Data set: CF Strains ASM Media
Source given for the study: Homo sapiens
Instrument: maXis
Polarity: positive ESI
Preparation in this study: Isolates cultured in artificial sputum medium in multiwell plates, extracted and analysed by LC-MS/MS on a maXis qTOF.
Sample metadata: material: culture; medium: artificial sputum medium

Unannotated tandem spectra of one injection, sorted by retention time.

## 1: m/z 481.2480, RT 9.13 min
481.250|999
479.326|243
425.180|215
306.185|184
444.723|177
417.291|162
275.078|151
159.078|149
117.066|147
171.086|147
149.096|145
247.053|145
441.296|145
141.059|142
209.087|138
243.070|138
311.712|138
160.071|136

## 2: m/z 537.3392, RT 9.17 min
537.339|999
535.322|436
425.215|348
213.074|257
282.279|198
236.126|175
477.316|165
193.047|160
167.072|140
423.195|133
211.065|129
191.104|120
221.078|111
426.235|108
214.082|105
398.448|100
183.072|95
219.111|95

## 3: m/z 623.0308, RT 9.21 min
623.032|999
340.183|447
621.360|329
452.305|305
264.270|255
239.093|251
306.132|203
604.602|188
265.263|181
313.168|166
237.082|154
392.267|140
280.147|136
619.419|133
409.268|123
282.278|118
381.295|118
297.139|103

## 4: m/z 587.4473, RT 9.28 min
587.448|999
585.452|190
213.139|133
130.086|125
207.100|125
123.115|123
95.087|121
130.029|120
132.105|118
236.138|116
263.161|116
301.224|116
279.266|114
418.221|114
413.664|106
220.093|105
237.049|103
321.278|103

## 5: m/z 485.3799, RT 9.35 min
485.380|999
95.089|89
209.101|87
283.260|83
177.160|81
460.415|78
207.070|77
350.303|77
99.041|76
254.156|66
123.115|64
202.087|64
309.134|63
246.963|62
442.320|59
125.094|58
130.066|58
139.060|58

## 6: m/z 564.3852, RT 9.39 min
504.363|999
564.385|811
392.243|607
452.259|481
482.384|454
505.372|385
282.279|321
370.258|290
310.312|259
156.067|199
198.150|177
350.196|168
299.316|162
111.042|160
258.136|160
368.972|157
561.337|157
109.098|155

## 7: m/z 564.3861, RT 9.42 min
504.366|999
564.383|790
370.257|713
392.242|599
258.133|545
240.124|493
310.311|475
482.382|472
505.368|441
279.085|369
483.383|349
506.370|312
259.147|240
282.274|232
322.194|230
371.260|225
350.197|201
327.345|199

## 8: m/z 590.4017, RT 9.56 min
590.403|999
478.277|418
177.086|276
281.181|202
193.124|149
366.162|136
309.201|133
531.363|120
479.263|115
310.310|110
242.287|103
178.081|100
336.325|100
278.178|96
429.273|94
289.081|93
350.162|93
290.220|91

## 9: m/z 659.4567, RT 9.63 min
659.459|999
599.440|723
577.457|425
87.044|423
600.440|421
657.379|401
465.331|291
207.136|289
335.217|218
578.454|203
279.139|186
599.517|166
279.160|158
417.255|158
547.329|151
547.380|147
519.360|145
274.134|140

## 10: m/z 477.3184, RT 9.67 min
477.318|999
153.053|447
365.191|211
234.111|165
417.288|152
190.124|149
366.197|149
236.125|135
171.062|132
127.093|116
424.386|108
236.092|104
183.172|103
155.068|97
462.341|97
426.387|95
163.118|94
209.141|94

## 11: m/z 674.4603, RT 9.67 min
674.462|999
293.175|243
671.457|239
672.443|231
561.323|183
672.630|171
132.099|146
569.421|146
284.150|136
541.324|136
154.084|134
544.326|134
600.382|128
243.086|118
227.126|113
450.214|108
206.094|103
427.344|103

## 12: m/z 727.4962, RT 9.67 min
184.073|999
306.170|590
388.244|535
260.164|406
366.189|376
324.178|371
361.209|350
379.216|237
672.453|216
304.155|207
288.159|199
725.468|182
316.225|176
367.192|158
343.208|142
235.164|140
307.171|140
348.181|139

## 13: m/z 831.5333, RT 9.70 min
184.073|999
831.532|164
185.076|103
771.513|86
772.529|59
689.500|51
829.674|50
772.498|46
750.534|34
86.100|34
186.081|34
615.410|34
302.205|33
466.274|33
243.185|32
338.187|32
652.468|32
85.047|31

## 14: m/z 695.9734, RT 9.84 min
203.127|999
200.118|549
87.045|456
304.189|335
229.143|300
551.497|279
693.472|273
261.168|255
204.127|227
101.096|214
319.209|180
692.440|180
175.134|166
552.509|162
93.904|147
145.086|143
117.091|141
349.161|138

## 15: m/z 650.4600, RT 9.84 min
260.165|999
264.267|593
647.421|356
648.417|327
650.458|320
538.336|236
539.339|212
261.169|198
535.292|195
235.133|181
306.133|166
263.126|151
336.213|143
494.342|140
292.154|127
258.146|121
282.280|114
426.209|113

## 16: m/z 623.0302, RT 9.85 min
623.034|999
540.010|732
264.270|718
265.270|415
477.985|290
278.139|259
282.273|229
232.131|212
455.995|187
234.150|176
510.306|175
475.991|170
513.321|159
263.128|156
602.017|151
279.136|150
352.949|150
310.996|145

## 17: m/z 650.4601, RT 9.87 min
260.166|999
264.267|555
650.460|550
647.417|444
648.422|409
261.169|304
265.275|242
538.341|232
282.279|198
426.214|197
492.335|171
235.136|170
261.140|150
281.138|150
283.285|143
540.349|140
408.196|139
475.269|139

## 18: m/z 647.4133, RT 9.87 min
260.165|999
647.413|843
264.268|503
235.133|260
281.139|217
263.128|167
282.278|161
252.266|160
261.167|142
223.100|141
535.280|141
282.137|130
265.271|126
362.200|116
234.148|110
475.263|109
474.278|102
236.142|101

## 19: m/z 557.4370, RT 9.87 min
557.439|999
555.415|204
498.349|194
239.053|187
195.060|154
386.229|152
190.117|148
334.124|124
388.240|120
189.115|119
499.366|112
205.165|110
446.260|109
335.199|107
149.085|106
228.176|102
225.072|100
213.078|99

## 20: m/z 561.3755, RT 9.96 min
561.378|999
237.113|410
559.379|345
559.442|257
282.278|198
447.237|165
209.117|151
165.132|138
559.579|131
249.161|129
451.257|129
264.265|128
559.508|128
389.252|126
281.283|122
235.131|120
457.283|120
458.272|115

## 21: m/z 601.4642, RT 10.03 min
601.464|999
422.255|72
421.249|72
149.133|64
288.190|62
431.247|59
324.246|58
247.246|56
258.149|56
581.493|56
480.424|55
95.085|54
473.303|54
163.146|53
107.087|52
123.122|52
222.091|52
233.075|52

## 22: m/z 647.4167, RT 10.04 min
264.267|999
645.491|578
647.416|385
252.268|246
538.346|246
263.128|202
285.231|197
299.168|197
265.275|188
211.870|184
262.248|179
282.276|179
320.195|172
486.354|170
450.327|168
538.444|166
353.227|161
161.071|159

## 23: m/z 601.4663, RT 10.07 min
601.463|999
421.253|277
144.090|167
238.103|165
599.342|158
279.127|144
352.248|144
131.031|129
206.068|127
484.401|127
265.184|125
265.252|121
302.149|121
119.086|117
177.089|115
423.290|113
77.872|111
365.198|111

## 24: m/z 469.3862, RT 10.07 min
469.385|999
440.294|102
441.307|74
123.116|66
163.113|59
158.145|59
467.540|57
242.296|56
121.103|54
109.100|52
120.081|50
280.300|50
197.113|49
408.200|49
227.141|48
314.208|48
316.309|47
466.522|47

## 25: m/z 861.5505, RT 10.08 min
415.175|999
471.238|786
527.301|779
581.238|405
528.303|342
472.241|327
731.412|223
637.302|211
619.289|208
416.179|205
563.226|197
861.553|177
675.353|164
638.301|138
583.359|130
564.234|104
693.361|87
732.414|80

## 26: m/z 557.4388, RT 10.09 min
557.439|999
282.280|49
360.254|42
383.216|31
183.067|30
130.061|29
213.096|29
304.184|29
239.255|28
240.160|28
149.131|28
276.159|28
341.118|27
271.187|27
238.073|26
431.222|26
513.332|26
178.114|26

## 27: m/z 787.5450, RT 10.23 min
184.073|999
787.543|427
164.011|94
185.078|82
260.168|78
311.109|62
633.127|52
753.857|49
278.141|48
184.103|47
538.329|47
167.036|47
120.965|45
412.291|45
233.194|45
251.145|45
784.675|43
785.987|43

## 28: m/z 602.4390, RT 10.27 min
602.438|999
490.316|434
600.423|405
225.076|249
207.065|159
493.280|143
488.302|123
545.374|117
378.190|110
161.057|87
433.257|78
133.063|72
490.409|72
281.140|63
270.111|63
227.094|61
491.311|53
376.174|51

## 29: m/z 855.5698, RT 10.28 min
855.567|999
415.222|197
477.316|151
387.229|124
378.186|123
799.556|119
433.236|116
434.240|116
691.439|111
851.509|108
852.657|100
688.473|98
852.578|97
293.168|96
490.299|96
478.313|89
99.080|88
792.577|85

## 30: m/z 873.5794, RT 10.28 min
873.577|999
813.554|262
814.563|231
792.598|188
184.071|156
390.202|116
869.587|116
204.144|106
791.575|106
350.158|101
775.613|97
342.235|95
374.226|93
707.448|91
812.522|91
871.544|91
354.228|90
433.224|88

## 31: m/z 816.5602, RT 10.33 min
816.562|999
184.072|881
756.549|170
265.271|136
644.425|115
813.545|109
737.509|103
185.076|96
814.547|96
362.161|94
184.100|89
505.328|86
635.624|85
331.223|83
214.136|82
634.609|82
319.215|77
760.568|75

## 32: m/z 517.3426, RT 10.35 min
307.108|999
363.171|899
251.045|579
364.175|234
308.113|180
250.142|179
515.360|122
365.176|111
363.233|87
296.145|76
420.236|72
278.140|70
419.233|67
309.116|59
253.046|55
209.815|54
149.133|51
517.335|51

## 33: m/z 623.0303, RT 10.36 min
623.032|999
540.007|987
264.269|592
620.356|513
558.015|491
455.191|352
567.315|332
619.373|313
475.991|308
511.267|301
477.988|299
265.271|289
393.966|255
456.006|250
245.939|200
540.087|200
399.131|190
224.066|183

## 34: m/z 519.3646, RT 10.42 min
519.366|999
407.240|341
251.046|260
363.172|186
307.106|140
408.244|124
166.171|115
419.236|110
364.195|106
507.513|86
283.297|82
165.163|79
217.160|78
139.111|72
378.236|70
190.903|68
233.148|67
333.961|66

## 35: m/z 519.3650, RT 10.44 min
519.364|999
363.171|244
407.242|235
307.106|180
517.393|132
517.359|109
252.056|100
408.243|98
295.119|90
364.172|88
517.453|78
517.348|75
95.087|74
123.038|73
183.070|66
129.097|65
151.074|64
189.163|64

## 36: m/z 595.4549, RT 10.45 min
595.452|999
310.310|783
264.126|339
311.314|311
309.331|216
282.132|174
211.084|165
328.332|161
407.183|155
192.166|151
310.195|147
364.880|137
318.164|135
593.467|135
177.166|131
518.307|127
262.114|125
192.147|123

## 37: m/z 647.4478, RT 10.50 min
264.269|999
647.451|975
262.252|621
282.277|442
263.256|367
477.324|200
280.258|196
265.273|194
203.106|172
630.624|172
644.483|155
535.323|151
135.115|149
250.251|149
188.147|147
253.263|141
406.301|141
264.126|135

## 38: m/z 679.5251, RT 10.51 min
391.258|999
465.334|505
677.409|341
392.254|321
279.132|246
466.336|200
519.369|194
307.199|174
233.126|164
437.346|156
567.393|153
353.208|147
484.352|147
282.272|144
521.399|136
292.297|132
345.180|125
306.132|121

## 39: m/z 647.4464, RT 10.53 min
264.269|999
647.441|579
262.256|400
250.253|205
265.273|192
346.275|191
252.269|160
589.434|152
535.322|139
645.499|137
538.335|129
282.277|128
283.278|116
644.591|109
631.627|106
588.549|103
404.242|98
632.631|96

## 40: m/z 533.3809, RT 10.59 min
282.280|999
281.294|300
533.375|231
299.304|133
421.251|123
282.341|114
531.350|102
283.279|90
488.509|71
123.078|67
266.208|67
378.305|65
397.789|64
135.126|60
241.224|60
530.398|60
232.126|58
301.255|57

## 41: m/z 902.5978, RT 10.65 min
902.592|999
738.540|222
900.578|213
309.138|184
185.030|160
432.228|154
364.170|147
733.540|145
323.223|138
369.148|138
343.167|136
125.022|134
233.081|132
424.182|132
335.211|127
269.230|125
815.004|123
841.577|123

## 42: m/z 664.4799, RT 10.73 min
664.474|999
662.494|978
550.369|343
552.355|264
553.360|176
662.608|176
440.219|154
261.169|147
311.295|138
437.268|131
496.290|131
278.138|116
279.140|101
176.141|99
234.145|96
492.331|96
266.227|94
292.300|94

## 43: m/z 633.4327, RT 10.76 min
633.434|999
521.311|281
264.270|158
262.249|148
631.395|126
223.061|85
409.177|78
223.135|72
260.168|69
115.965|65
267.136|65
410.196|64
505.521|64
628.672|61
365.248|60
586.400|59
294.213|57
206.134|56

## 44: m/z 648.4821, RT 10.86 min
378.227|999
264.267|688
648.482|529
286.145|451
304.153|394
190.123|330
490.350|320
322.165|288
245.117|273
379.228|236
406.225|200
305.153|186
265.274|183
250.252|163
360.222|156
287.148|151
323.169|147
165.104|138

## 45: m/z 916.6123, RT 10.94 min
916.609|999
914.593|251
131.032|204
912.634|177
855.621|154
421.194|103
914.674|98
435.274|93
277.145|92
448.403|92
286.209|89
378.192|86
365.183|85
756.490|85
416.220|80
462.286|80
347.107|77
275.129|76

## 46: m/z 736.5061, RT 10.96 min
736.504|999
239.091|911
733.479|613
184.074|567
734.505|473
193.086|438
732.436|291
257.101|284
732.537|230
675.490|220
623.397|169
219.063|160
269.102|140
351.211|133
221.081|125
622.357|125
86.108|121
164.007|121

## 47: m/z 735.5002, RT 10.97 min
735.503|999
239.091|443
733.482|409
184.075|246
732.433|231
193.085|181
221.082|148
673.462|123
675.471|122
731.524|121
732.525|97
185.073|96
257.104|90
591.542|87
676.483|82
392.283|76
293.170|73
240.095|70

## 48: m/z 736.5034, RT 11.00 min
736.502|999
184.073|504
733.481|428
734.489|311
257.099|297
675.485|293
239.091|238
240.088|182
237.075|168
623.383|151
164.003|126
206.151|123
169.049|117
673.465|117
311.068|115
255.091|114
599.517|114
478.326|111

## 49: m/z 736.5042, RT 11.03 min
736.505|999
239.091|898
733.490|746
184.072|566
237.073|486
734.496|453
675.477|433
257.101|343
623.380|293
221.084|245
281.107|220
732.531|215
621.371|213
194.089|203
562.004|190
577.515|185
117.092|180
113.062|170

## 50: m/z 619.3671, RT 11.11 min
619.365|999
540.006|662
541.010|358
455.981|310
477.993|304
530.914|253
616.600|242
163.065|206
168.104|203
220.096|203
373.957|203
290.939|197
291.937|197
392.061|197
252.274|188
340.377|185
617.460|185
317.225|182

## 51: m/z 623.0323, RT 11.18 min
623.031|999
540.007|627
213.077|484
477.994|389
264.269|384
620.374|378
415.977|339
621.398|336
193.051|312
455.996|270
620.621|229
621.502|229
350.986|220
340.356|217
510.338|211
207.988|205
268.307|196
189.207|187

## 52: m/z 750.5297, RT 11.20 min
747.504|999
748.525|979
269.103|305
251.088|303
750.518|252
688.507|199
689.505|197
746.542|166
184.074|162
687.494|145
252.094|144
635.377|137
748.670|127
667.533|120
710.389|120
253.105|115
555.420|113
463.227|111

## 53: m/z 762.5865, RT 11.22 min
184.074|999
762.595|715
760.504|248
650.487|225
185.076|212
702.530|185
759.559|172
497.275|161
604.461|161
759.484|161
164.013|157
651.472|140
215.033|138
249.224|138
264.272|134
682.539|134
336.220|129
229.144|123

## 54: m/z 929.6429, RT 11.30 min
929.637|999
847.646|296
306.975|210
870.619|210
422.178|207
869.618|197
848.836|191
604.415|175
631.482|172
323.827|165
762.528|162
266.143|159
615.500|156
873.599|156
175.127|150
642.505|146
927.695|140
133.082|137

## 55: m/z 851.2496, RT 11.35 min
355.072|999
371.101|444
356.068|368
808.006|330
430.084|271
429.090|264
357.070|228
849.566|212
360.030|208
373.091|199
299.066|181
372.104|165
848.558|161
175.132|159
225.064|145
461.914|145
371.149|142
301.060|140

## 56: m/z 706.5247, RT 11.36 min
706.527|999
184.074|676
261.167|254
563.509|235
288.129|198
260.163|182
262.182|160
418.259|142
466.269|142
306.128|140
703.447|137
256.296|127
293.682|123
144.079|120
252.264|120
264.114|120
673.401|118
438.281|116

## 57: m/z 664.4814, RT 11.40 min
661.464|999
662.464|812
225.078|538
664.481|334
603.458|324
601.447|211
549.341|177
87.041|151
607.385|148
179.069|133
377.192|129
226.080|124
207.066|120
660.510|119
551.347|114
662.629|113
227.091|110
602.445|110

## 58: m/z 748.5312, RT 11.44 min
748.533|999
688.507|509
745.540|257
666.534|206
702.392|206
604.532|202
746.542|179
251.090|129
744.527|114
619.370|111
606.564|106
703.403|97
320.145|91
689.521|90
576.387|88
577.388|87
562.230|83
157.119|82

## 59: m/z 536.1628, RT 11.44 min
299.060|999
282.278|886
262.253|619
281.049|588
301.065|389
344.969|312
300.060|289
415.030|285
426.802|273
345.974|237
149.045|235
221.085|233
167.057|224
341.013|217
359.028|217
299.306|201
360.035|192
168.052|188

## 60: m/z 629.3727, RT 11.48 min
629.371|999
561.354|104
314.325|83
117.096|70
207.143|65
234.175|63
90.980|62
361.232|62
187.023|60
264.269|60
553.340|60
283.822|55
101.061|53
302.177|53
354.812|53
589.789|53
515.436|52
212.104|51
